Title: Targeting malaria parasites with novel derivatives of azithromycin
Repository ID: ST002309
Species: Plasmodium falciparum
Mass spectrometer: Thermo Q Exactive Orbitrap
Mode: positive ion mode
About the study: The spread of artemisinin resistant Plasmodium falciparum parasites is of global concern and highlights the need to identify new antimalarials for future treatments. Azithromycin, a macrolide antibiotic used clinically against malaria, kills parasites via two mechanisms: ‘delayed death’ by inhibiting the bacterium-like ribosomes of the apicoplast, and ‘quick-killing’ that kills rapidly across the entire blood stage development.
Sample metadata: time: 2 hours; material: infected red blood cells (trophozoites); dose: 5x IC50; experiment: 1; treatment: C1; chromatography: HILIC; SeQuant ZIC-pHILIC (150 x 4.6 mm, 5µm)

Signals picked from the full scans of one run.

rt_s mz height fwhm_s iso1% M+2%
616 252.928 3.4e5 88 - -
617 440.250 2.0e6 24 - -
619 234.077 2.5e6 78 8 5
619 132.102 2.5e6 11 7 -
619 86.096 3.0e5 7 - -
619 352.253 2.4e5 109 - -
619 249.185 2.3e5 37 - -
619 249.157 2.9e5 53 - -
624 370.200 8.2e5 13 - -
624 239.208 4.2e5 14 - -
624 465.274 2.2e5 4 - -
625 284.073 7.5e5 20 - -
625 239.009 7.2e5 8 - -
625 472.175 6.1e5 24 - -
625 264.087 4.3e5 7 - -
625 724.962 2.4e5 14 - -
626 324.064 4.5e5 6 - -
626 302.114 4.4e5 11 - -
626 285.066 4.1e5 18 - -
626 88.076 3.3e5 6 - -
627 389.034 1.9e6 21 - -
627 239.065 1.2e6 10 - -
627 748.275 6.7e5 10 - -
627 473.016 6.6e5 21 - -
627 702.495 4.7e5 18 - -
627 618.998 3.8e5 18 - -
627 803.230 3.6e5 13 - -
628 521.169 2.9e6 16 23 -
628 737.786 1.1e6 8 30 -
628 411.016 6.4e5 22 - -
628 556.998 3.3e5 10 - -
629 261.088 7.0e7 22 9 4
629 477.205 5.4e7 14 22 10
629 737.285 1.0e7 12 35 18
629 323.062 3.5e6 20 - -
629 618.235 1.8e6 12 63 -
629 543.151 1.6e6 11 21 -
629 759.266 1.2e6 13 42 27
629 451.035 7.7e5 20 - -
629 629.226 7.6e5 14 70 -
